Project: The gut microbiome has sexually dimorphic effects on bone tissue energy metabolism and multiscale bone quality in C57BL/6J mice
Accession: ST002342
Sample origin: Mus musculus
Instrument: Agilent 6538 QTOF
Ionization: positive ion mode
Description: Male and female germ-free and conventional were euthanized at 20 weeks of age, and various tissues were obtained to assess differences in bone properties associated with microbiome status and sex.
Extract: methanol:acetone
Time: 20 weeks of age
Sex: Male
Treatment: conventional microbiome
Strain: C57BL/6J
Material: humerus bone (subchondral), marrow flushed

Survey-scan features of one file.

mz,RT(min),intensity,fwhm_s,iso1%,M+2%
535.811,6.29,5.7e3,7,-,-
124.183,6.29,3.1e3,23,-,-
856.564,6.29,3.0e3,7,-,-
120.078,6.31,5.8e3,65,-,-
167.152,6.31,4.2e3,37,-,-
854.553,6.31,3.0e3,14,-,-
124.191,6.31,2.7e3,19,-,-
123.154,6.31,2.7e3,29,-,-
791.554,6.31,2.6e3,7,-,-
120.907,6.34,6.9e3,72,-,-
254.144,6.34,4.6e3,27,-,-
853.570,6.34,4.4e3,5,-,-
141.933,6.34,3.6e3,35,-,-
124.202,6.34,2.7e3,18,-,-
548.288,6.36,6.5e3,22,-,-
524.289,6.36,2.9e3,16,-,-
132.099,6.36,2.5e3,25,-,-
139.104,6.38,6.1e3,27,-,-
198.081,6.38,3.5e3,22,-,-
104.954,6.38,3.1e3,27,-,-
124.291,6.38,2.0e3,11,-,-
117.957,6.40,2.3e3,19,-,-
137.962,6.43,7.9e3,214,-,-
122.903,6.43,3.8e3,38,-,-
498.278,6.43,3.5e3,15,-,-
226.152,6.43,3.4e3,35,-,-
124.276,6.43,2.4e3,18,-,-
305.154,6.43,2.4e3,10,-,-
645.292,6.43,2.0e3,7,-,-
212.140,6.45,4.3e3,41,-,-
130.155,6.45,2.3e3,8,-,-
217.097,6.47,4.5e3,35,-,-
623.308,6.47,4.5e3,23,-,-
124.160,6.47,4.3e3,14,-,-
643.279,6.47,2.9e3,14,-,-
122.141,6.47,2.1e3,14,-,-
252.075,6.49,7.8e3,8,-,-
284.009,6.49,5.2e3,10,-,-
288.003,6.49,2.5e3,5,-,-
182.958,6.49,2.4e3,15,-,-
341.299,6.49,2.1e3,16,-,-
568.289,6.52,5.7e3,7,-,-
286.011,6.52,5.6e3,7,-,-
557.825,6.52,4.7e3,5,-,-
240.127,6.52,4.1e3,34,-,-
139.121,6.52,3.8e3,26,-,-
125.964,6.54,2.7e3,12,-,-
435.302,6.56,4.8e3,7,-,-
156.074,6.56,2.9e3,18,-,-
126.089,6.56,2.9e3,27,-,-
124.237,6.56,2.1e3,10,-,-
149.021,6.59,6.7e3,18,-,-
434.301,6.59,6.2e3,8,-,-
834.639,6.59,4.6e3,5,-,-
210.013,6.61,6.5e3,18,-,-
787.655,6.61,3.4e3,5,-,-
104.951,6.61,2.7e3,10,-,-
102.053,6.63,8.5e3,26,-,-
107.965,6.63,5.0e3,40,-,-
116.970,6.63,2.3e3,20,-,-
233.029,6.65,5.5e3,7,-,-
195.053,6.65,4.2e3,7,-,-
120.968,6.65,4.1e3,11,-,-
110.941,6.65,3.6e3,26,-,-
247.048,6.68,7.3e3,7,-,-
260.078,6.68,5.4e3,5,-,-
113.935,6.68,5.2e3,50,-,-
162.123,6.68,4.4e3,45,-,-
126.997,6.68,3.4e3,16,-,-
166.052,6.68,3.2e3,12,-,-
116.947,6.68,2.7e3,18,-,-
279.072,6.70,8.8e3,8,-,-
110.005,6.70,4.0e3,31,-,-
209.072,6.70,2.7e3,7,-,-
579.838,6.72,5.4e3,7,-,-
139.117,6.72,3.8e3,19,-,-
358.136,6.74,6.1e3,10,-,-
126.023,6.74,3.8e3,23,-,-
608.386,6.74,2.8e3,7,-,-
264.109,6.77,6.4e3,11,-,-
205.038,6.77,5.2e3,12,-,-
139.104,6.77,5.0e3,25,-,-
594.365,6.77,4.3e3,5,-,-
198.121,6.77,3.7e3,12,-,-
237.006,6.77,3.0e3,5,-,-
331.996,6.77,2.2e3,11,-,-
324.072,6.79,9.2e3,10,-,-
118.907,6.79,8.7e3,98,-,-
234.060,6.79,5.2e3,8,-,-
120.964,6.79,4.4e3,34,-,-
139.100,6.79,4.4e3,20,-,-
125.014,6.79,3.5e3,11,-,-
203.145,6.81,8.3e3,25,-,-
160.947,6.81,3.5e3,25,-,-
102.951,6.83,8.3e3,138,-,-
200.079,6.83,7.8e3,5,-,-
298.076,6.83,3.7e3,7,-,-
115.960,6.86,6.0e3,89,-,-
141.043,6.86,5.1e3,10,-,-
116.069,6.88,6.3e3,50,-,-
